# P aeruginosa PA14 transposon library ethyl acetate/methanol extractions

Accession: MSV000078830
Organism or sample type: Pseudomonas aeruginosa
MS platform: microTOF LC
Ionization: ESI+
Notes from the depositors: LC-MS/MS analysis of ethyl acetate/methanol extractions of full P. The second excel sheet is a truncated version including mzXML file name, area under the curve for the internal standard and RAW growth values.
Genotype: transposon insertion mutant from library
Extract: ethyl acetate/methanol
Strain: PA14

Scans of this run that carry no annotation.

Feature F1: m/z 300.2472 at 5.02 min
strong (>30%): 159.0701 172.0784 184.0771 298.2180
medium (5-30%): 160.0728 173.0833 185.0853 186.0908
weak (<5%): 168.0813 198.0930

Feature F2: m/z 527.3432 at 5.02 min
strong (>30%): 211.1313 357.1874 381.2642
medium (5-30%): 169.0491 229.1383 305.1331 329.1534 358.1917 382.2591 397.2230

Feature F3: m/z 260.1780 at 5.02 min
strong (>30%): 146.0604 175.0659 188.0708
medium (5-30%): 147.0634 153.0674 159.0709 162.0592 184.0755 218.0642 258.3105

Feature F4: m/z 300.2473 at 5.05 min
strong (>30%): 159.0690 184.0784 298.2187
medium (5-30%): 168.0825 172.0785 185.0851 186.0913 198.0897
weak (<5%): 160.0741 173.0823

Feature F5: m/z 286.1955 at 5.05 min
strong (>30%): 175.0637 186.0562
medium (5-30%): 146.0608 162.0491 174.0571 187.0600 188.0721 189.0760 201.0788 202.0886

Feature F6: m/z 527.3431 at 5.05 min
strong (>30%): 211.1315 357.1919 381.2610
medium (5-30%): 169.0458 212.1310 263.0439 328.8871 358.1861 382.2645 383.2694

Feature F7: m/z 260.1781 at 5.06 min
strong (>30%): 147.0672 175.0620
medium (5-30%): 146.0601 154.9339 170.0999 176.0733 186.0542 188.0712 189.0756 258.1447

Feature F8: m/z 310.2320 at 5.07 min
strong (>30%): 159.0676 172.0764
medium (5-30%): 146.0589 175.0672 184.0739 186.0875 188.0707 194.0567 197.0873 198.0956

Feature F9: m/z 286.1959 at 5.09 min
strong (>30%): 175.0640 186.0559
medium (5-30%): 146.0611 147.0698 174.0544 187.0580 188.0701 189.0784 200.0742 202.0920

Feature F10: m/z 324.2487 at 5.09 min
strong (>30%): 172.0750 184.0746 198.0929
medium (5-30%): 159.0658 160.0772 185.0865 190.0367 199.1030 238.1103 256.1736

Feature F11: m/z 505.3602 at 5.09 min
strong (>30%): 153.1290 171.1390
medium (5-30%): 95.0862 107.0866 111.1166 135.1191 154.1318 172.1408 189.1532
weak (<5%): 109.1049

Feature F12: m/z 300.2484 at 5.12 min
strong (>30%): 159.0700 172.0770 184.0782 298.2184
medium (5-30%): 168.0817 173.0822 185.0858 186.0918
weak (<5%): 160.0734 198.0949

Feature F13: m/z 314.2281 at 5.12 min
strong (>30%): 158.0594 159.0694 175.0630 188.0697 198.0918 312.2019
medium (5-30%): 146.0620 162.0568 174.0596 186.0595

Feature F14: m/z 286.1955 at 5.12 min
strong (>30%): 175.0634 186.0569
medium (5-30%): 146.0606 147.0704 174.0522 184.0843 188.0679 189.0728 201.0834 202.0851

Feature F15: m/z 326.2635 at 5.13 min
strong (>30%): 172.0759 324.2331
medium (5-30%): 159.0703 173.0820 183.0705 184.0772 185.0847 198.0920 199.0978 200.1092

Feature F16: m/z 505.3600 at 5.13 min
strong (>30%): 153.1288 171.1400
medium (5-30%): 135.1183 154.1301
weak (<5%): 95.0882 97.0638 107.0843 111.1129 136.1236 172.1427

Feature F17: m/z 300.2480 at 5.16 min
strong (>30%): 159.0692 172.0783 298.2167
medium (5-30%): 145.0588 160.0734 168.0846 173.0829 184.0768 185.0829 186.0888

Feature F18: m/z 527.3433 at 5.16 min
strong (>30%): 211.1308 357.1881 381.2621
medium (5-30%): 169.0471 358.1971 382.2667
weak (<5%): 212.1359 239.1151 359.2032 453.3323

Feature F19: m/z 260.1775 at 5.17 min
strong (>30%): 175.0624 176.0681
medium (5-30%): 129.0835 146.0591 147.0699 160.0776 186.0586 187.0451 188.0726 216.1486

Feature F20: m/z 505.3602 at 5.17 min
strong (>30%): 153.1296 171.1391
medium (5-30%): 97.0638 111.1174 135.1179 154.1326
weak (<5%): 93.0715 95.0857 107.0859 172.1410

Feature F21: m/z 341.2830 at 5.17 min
strong (>30%): 159.0698 160.0695 172.0779 175.0656 183.0722 184.0711 188.0751 197.0878 198.0912 242.1207

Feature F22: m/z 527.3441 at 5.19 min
strong (>30%): 211.1322 357.1887 381.2646 382.2664
medium (5-30%): 169.0496 187.0629 212.1393 260.1681 287.1287 358.1904

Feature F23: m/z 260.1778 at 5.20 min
strong (>30%): 146.0621 147.0726 175.0632 176.0644 188.0750 189.0748 258.1736
medium (5-30%): 119.0888 133.0528 186.0439

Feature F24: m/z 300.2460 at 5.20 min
strong (>30%): 159.0713 172.0713 298.2179
medium (5-30%): 132.1043 160.0756 185.0820 186.0681 198.0932 199.0971 214.0917

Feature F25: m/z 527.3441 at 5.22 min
strong (>30%): 211.1328 357.1908 381.2635
medium (5-30%): 301.1440 358.1933 382.2687
weak (<5%): 154.1338 161.1355 187.0666 212.1362

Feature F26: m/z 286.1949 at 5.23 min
strong (>30%): 175.0648 186.0561
medium (5-30%): 146.0689 147.0682 158.0596 174.0558 176.0680 188.0731 189.0747 202.0874

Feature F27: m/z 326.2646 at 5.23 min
strong (>30%): 159.0688 172.0764 198.0945 324.2342
medium (5-30%): 173.0849 184.0743 185.0831 186.0920 199.1014 225.1151

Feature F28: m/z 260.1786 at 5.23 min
strong (>30%): 175.0652 176.0607
medium (5-30%): 129.0616 130.0628 136.0767 163.0424 174.0580 188.0661 190.0995 258.1465

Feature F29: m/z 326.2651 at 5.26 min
strong (>30%): 172.0775 198.0931 324.2375
medium (5-30%): 159.0695 160.0737 173.0828 184.0756 185.0866 186.0960 199.0975

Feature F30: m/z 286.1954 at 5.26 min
strong (>30%): 146.0633 175.0612 176.0678 186.0561
medium (5-30%): 158.0597 187.0552 188.0750 189.0778 200.0686 201.0715

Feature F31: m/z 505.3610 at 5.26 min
strong (>30%): 153.1299 171.1396
medium (5-30%): 97.0637 111.1216 135.1191 154.1291 172.1430
weak (<5%): 107.0865 109.1037 189.1492

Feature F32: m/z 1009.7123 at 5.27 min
strong (>30%): 153.1296 171.1405 189.1512
medium (5-30%): 135.1192 172.1443 275.1133 293.1244 341.2716 359.2805
weak (<5%): 154.1311

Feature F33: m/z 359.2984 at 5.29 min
strong (>30%): 135.1179 153.1299
medium (5-30%): 95.0841 97.0668 107.0892 109.1036 111.0881 154.1338 171.1400 172.1428

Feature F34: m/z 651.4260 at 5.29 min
strong (>30%): 153.1292 171.1409
medium (5-30%): 85.0309 109.1036 135.1170 136.1268 153.0524 173.1497 294.1284 326.2370

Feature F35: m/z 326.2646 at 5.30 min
strong (>30%): 159.0714 172.0779 198.0925 324.2342
medium (5-30%): 160.0757 173.0821 184.0736 185.0842 186.0939 199.0958

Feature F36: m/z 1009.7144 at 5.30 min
strong (>30%): 153.1291 171.1399
medium (5-30%): 135.1184 154.1357 172.1433 189.1508 257.1024 293.1213 341.2718 359.2821

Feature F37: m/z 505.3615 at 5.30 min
strong (>30%): 153.1284 171.1400
medium (5-30%): 111.1183 135.1170 136.1207 154.1305
weak (<5%): 93.0695 97.0656 107.0867 172.1441

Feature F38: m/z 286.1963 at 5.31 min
strong (>30%): 175.0618 186.0553
medium (5-30%): 121.0231 146.0641 147.0652 187.0577 188.0741 189.0777 200.1067 201.0830

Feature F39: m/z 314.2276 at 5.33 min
strong (>30%): 170.0984 175.0653 186.0621 188.0707 189.0726 312.2316
medium (5-30%): 107.0495 146.0574 159.0689 200.0759

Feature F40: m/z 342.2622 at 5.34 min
strong (>30%): 159.0746 172.0752 175.0697 184.0658 188.0731 196.0865 200.1025 324.2339 340.2359
medium (5-30%): 126.0598

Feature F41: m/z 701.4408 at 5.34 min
strong (>30%): 211.1291 315.1072 409.2890
medium (5-30%): 169.1039 333.1388 410.2978 503.2441 531.2714 555.3738 556.3655

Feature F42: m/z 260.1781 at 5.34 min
strong (>30%): 175.0612 176.0720 188.0772
medium (5-30%): 137.0673 137.1344 148.0776 159.0708 174.0547 186.0579 200.1054

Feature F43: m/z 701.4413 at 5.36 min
strong (>30%): 315.1060 409.2878 555.3528
medium (5-30%): 84.0873 169.0504 211.1330 313.1517 333.1221 410.2953 503.2426

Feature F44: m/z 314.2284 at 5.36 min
strong (>30%): 175.0634 312.2047
medium (5-30%): 146.0661 147.0638 170.1000 176.0662 186.0586 188.0736 198.0909 296.3406

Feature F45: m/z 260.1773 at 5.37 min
strong (>30%): 147.0679 175.0625 258.1464
medium (5-30%): 119.0748 146.0642 159.0708 163.0261 174.0615 187.0622 188.0811

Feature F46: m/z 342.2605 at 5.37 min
strong (>30%): 130.0627 146.0679 149.0643 159.0677 160.0853 172.0802 176.0683 186.0883 244.1279 324.2396

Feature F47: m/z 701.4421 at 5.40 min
strong (>30%): 315.1081 409.2932
medium (5-30%): 211.1320 333.1084 410.2972 503.2559 504.2369 531.2758 555.3527 556.3450

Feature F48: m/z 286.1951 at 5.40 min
strong (>30%): 175.0638 186.0578
medium (5-30%): 146.0602 159.0659 174.0577 188.0694 189.0727 200.1026 214.0889 284.3382

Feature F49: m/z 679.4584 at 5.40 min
strong (>30%): 153.1292 163.1493 171.1389 181.1605 199.1714
medium (5-30%): 135.1179 200.1717 239.0925 257.1036 293.1277

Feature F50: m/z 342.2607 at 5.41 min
strong (>30%): 146.0563 159.0693 162.0572 172.0787 175.0672
medium (5-30%): 144.0414 188.0771 200.1113 232.1778 340.2650

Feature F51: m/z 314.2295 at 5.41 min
strong (>30%): 146.0572 147.0644 175.0681 186.0541 188.0700
medium (5-30%): 172.0759 185.0886 215.0813 296.3627 312.2172

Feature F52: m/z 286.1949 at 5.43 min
strong (>30%): 175.0646 186.0561 188.0748
medium (5-30%): 147.0647 174.0552 176.0630 189.0792 201.0802 202.0887 284.3322

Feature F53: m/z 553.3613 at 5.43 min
strong (>30%): 211.1287 357.1879 407.2788
medium (5-30%): 147.1173 251.1890 358.1904 376.3034 385.2164 408.2790 409.2937

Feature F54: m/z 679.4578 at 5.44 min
strong (>30%): 153.1282 163.1514 171.1401 181.1591 199.1694
medium (5-30%): 85.0308 95.0874 111.0427 135.1163 239.1007

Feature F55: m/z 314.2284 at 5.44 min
strong (>30%): 175.0657 186.0575 188.0721
medium (5-30%): 147.0632 174.0573 176.0701 177.0695 184.0753 230.1329 312.1990

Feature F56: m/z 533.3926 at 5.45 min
strong (>30%): 153.1305 161.1301 171.1395
medium (5-30%): 95.0848 135.1199 137.1321 154.1336 163.1481 179.1399 181.1585

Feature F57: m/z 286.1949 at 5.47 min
strong (>30%): 175.0641 186.0573 187.0603 188.0710
medium (5-30%): 146.0666 147.0676 174.0559 176.0688 200.0725 284.3339

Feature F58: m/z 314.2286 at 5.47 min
strong (>30%): 146.0596 175.0641 186.0609 188.0719
medium (5-30%): 176.0699 184.0751 190.0749 198.0815 200.0690 272.2014

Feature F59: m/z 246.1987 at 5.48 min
strong (>30%): 230.1543 231.1624
medium (5-30%): 181.0780 189.1161 210.0812 216.1384 232.1748

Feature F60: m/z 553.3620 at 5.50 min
strong (>30%): 211.1299 357.1900 407.2753 409.2982
medium (5-30%): 153.1225 221.1527 237.1520 350.1540 360.1960 408.2837

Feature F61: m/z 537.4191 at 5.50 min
strong (>30%): 135.1340 164.1511 181.1511 185.1580 211.1268 236.9316 247.1848 477.2942 497.2794 498.2821

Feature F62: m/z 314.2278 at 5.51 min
strong (>30%): 146.0622 175.0645 186.0545 188.0730
medium (5-30%): 110.1446 154.0625 181.0869 189.0814 202.0900 296.3235

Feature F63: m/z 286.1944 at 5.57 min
strong (>30%): 175.0670 186.0564
medium (5-30%): 130.0641 146.0611 184.0784 187.0574 188.0696 203.0885 284.1898 284.3299

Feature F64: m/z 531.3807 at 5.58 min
strong (>30%): 135.1172 137.1351 153.1289 161.1329 171.1398 179.1438
medium (5-30%): 93.0703 95.0865 107.0891 181.1605

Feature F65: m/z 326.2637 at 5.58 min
strong (>30%): 129.0326 146.0294 161.0060 168.0860 172.0728 184.0793 185.0870 198.0851 219.7521 253.1122

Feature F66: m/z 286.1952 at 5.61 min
strong (>30%): 175.0627 186.0560 188.0719
medium (5-30%): 146.0569 147.0735 174.0584 187.0603 200.0730 202.0870 284.3301

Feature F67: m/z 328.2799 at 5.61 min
strong (>30%): 172.0771 184.0804 326.2459
medium (5-30%): 159.0676 160.0773 168.0943 173.0829 185.0849 219.2045 228.1329

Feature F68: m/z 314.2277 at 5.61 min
strong (>30%): 146.0589 175.0658 188.0725
medium (5-30%): 176.0788 186.0627 198.0909 209.0206 272.1415 294.1940 296.3188

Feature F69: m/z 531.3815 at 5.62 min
strong (>30%): 137.1345 153.1275 163.1478 171.1401 181.1588 531.3852
medium (5-30%): 81.0700 135.1174 161.1330 179.1414

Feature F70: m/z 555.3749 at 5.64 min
strong (>30%): 211.1320 357.1928 407.2784 409.2915 553.3375
medium (5-30%): 237.1555 239.1612 385.2074 410.3031 411.2965

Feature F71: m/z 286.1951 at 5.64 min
strong (>30%): 147.0735 175.0632 186.0556 188.0741 284.3327
medium (5-30%): 85.0487 174.0550 176.0674 187.0574 200.0737

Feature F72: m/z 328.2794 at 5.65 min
strong (>30%): 326.2505
medium (5-30%): 85.0252 159.0668 172.0774 173.0794 174.0634 184.0757 185.0820 186.0846 198.0912

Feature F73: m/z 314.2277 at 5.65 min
strong (>30%): 175.0604 186.0505 296.3318 312.1974
medium (5-30%): 146.0605 188.0707 189.0849 193.8707 200.0767 217.1054

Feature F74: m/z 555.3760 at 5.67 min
strong (>30%): 211.1305 357.1899 409.2955
medium (5-30%): 169.0508 239.1640 358.1920 385.2181 407.2740 410.2935 503.4458

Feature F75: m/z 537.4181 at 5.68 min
strong (>30%): 135.1225 153.1283 154.1376 163.1500 164.1529 171.1362 181.1598 182.1618 200.1711 497.2834

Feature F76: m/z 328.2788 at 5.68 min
strong (>30%): 159.0692 326.2510
medium (5-30%): 153.0279 154.0625 168.0777 172.0775 184.0776 185.0818 186.1007 260.1472

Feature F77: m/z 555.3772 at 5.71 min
strong (>30%): 211.1318 239.1652 357.1893 385.2180 409.2903
medium (5-30%): 171.0154 187.0574 240.1653 358.1885 410.2968

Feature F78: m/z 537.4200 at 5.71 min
strong (>30%): 135.1190 153.1281 181.1612 200.1773 340.3276
medium (5-30%): 107.0890 154.1292 163.1527 171.1380 199.1679

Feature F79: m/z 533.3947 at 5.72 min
strong (>30%): 135.1201 153.1289 163.1491 171.1387 181.1605 199.1729
medium (5-30%): 97.0972 154.1354 164.1511 182.1683

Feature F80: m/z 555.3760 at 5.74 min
strong (>30%): 211.1305 357.1894 409.2956
medium (5-30%): 155.1324 169.0473 239.1640 288.1903 358.1914 385.2209 410.2956

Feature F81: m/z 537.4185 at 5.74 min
strong (>30%): 111.0881 135.1174 153.1277 154.1299 163.1486 164.1532 171.1402 181.1585 199.1736 200.1775

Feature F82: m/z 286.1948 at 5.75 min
strong (>30%): 175.0637 186.0573
medium (5-30%): 172.0759 173.0891 174.0541 187.0521 188.0753 200.0692 202.0940 284.3372

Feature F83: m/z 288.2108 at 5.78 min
strong (>30%): 175.0628 186.0587 188.0699 286.1791
medium (5-30%): 146.0622 147.0741 176.0706 187.0585 198.0961 202.0846

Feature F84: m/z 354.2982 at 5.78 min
strong (>30%): 159.0731 172.0792 173.0826 186.0961 242.1504 352.2620
medium (5-30%): 168.0780 198.0912 214.1210 238.1206

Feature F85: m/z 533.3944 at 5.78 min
strong (>30%): 153.1297 163.1491 171.1402 181.1596
medium (5-30%): 83.0862 97.0660 135.1165 154.1331 172.1430 199.1729

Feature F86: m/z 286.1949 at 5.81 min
strong (>30%): 175.0647 186.0591
medium (5-30%): 146.0608 159.0666 187.0629 188.0712 189.0769 200.0672 201.0807 284.3344

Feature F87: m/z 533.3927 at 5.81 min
strong (>30%): 135.1198 153.1289 163.1509 171.1408 181.1606 199.1718
medium (5-30%): 107.0886 154.1328 164.1531 182.1646

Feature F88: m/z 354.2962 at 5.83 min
strong (>30%): 159.0711 172.0767 173.0809 352.2570
medium (5-30%): 186.0916 242.1567 270.1943 272.2202

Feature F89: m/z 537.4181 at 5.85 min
strong (>30%): 121.1075 124.0145 153.1354 163.1566 164.1432 171.1369 181.1641 182.1631 199.1692 340.3289

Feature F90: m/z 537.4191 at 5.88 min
strong (>30%): 123.1146 181.1584 200.1686 206.1096 251.0580 286.1704 330.1022 340.3272 363.1780 497.2742

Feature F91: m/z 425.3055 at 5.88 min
strong (>30%): 146.0603 161.0303 184.1273 200.1325 247.0345 289.0104 292.9927 320.9942 326.3147 383.2721

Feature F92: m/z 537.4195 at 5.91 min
strong (>30%): 163.1563 273.1985 283.1591 316.1930 318.1795 340.3127 369.2060 395.2940 448.3780
medium (5-30%): 355.1691

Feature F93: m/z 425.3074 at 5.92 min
strong (>30%): 289.0200 300.9999 307.0233 333.9928 353.1779 368.3463 377.3676 420.4569 423.2584 423.3502

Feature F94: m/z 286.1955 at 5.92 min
strong (>30%): 175.0649 186.0570 188.0733
medium (5-30%): 118.0753 174.0564 176.0702 184.0753 187.0633 200.1017 202.0848

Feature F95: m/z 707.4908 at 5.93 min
strong (>30%): 163.1492 181.1610 199.1711
medium (5-30%): 97.1035 153.1232 171.1449 191.1818 209.1965 239.0941 275.1170

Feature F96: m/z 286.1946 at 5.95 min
strong (>30%): 175.0629 186.0592 188.0728 200.0698
medium (5-30%): 146.0627 147.0695 174.0579 189.0724 201.0789 276.2408

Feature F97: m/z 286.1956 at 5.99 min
strong (>30%): 147.0696 175.0646 186.0566 188.0728
medium (5-30%): 146.0596 159.0707 174.0650 176.0723 187.0655 258.1769

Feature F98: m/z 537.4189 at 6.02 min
strong (>30%): 153.1304 164.1511 222.0921 223.1192 224.7597 301.1550 340.3229 369.1976 371.1900 518.4003

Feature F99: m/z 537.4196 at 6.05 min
strong (>30%): 186.0607 340.3112 369.2147 370.2319 439.3934 474.5122
medium (5-30%): 102.0962 181.1466 478.2545

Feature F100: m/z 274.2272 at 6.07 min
strong (>30%): 159.0700 258.1890 259.1996 272.2011
medium (5-30%): 148.1239 172.0838 186.0607 244.1664 260.1961 261.1963
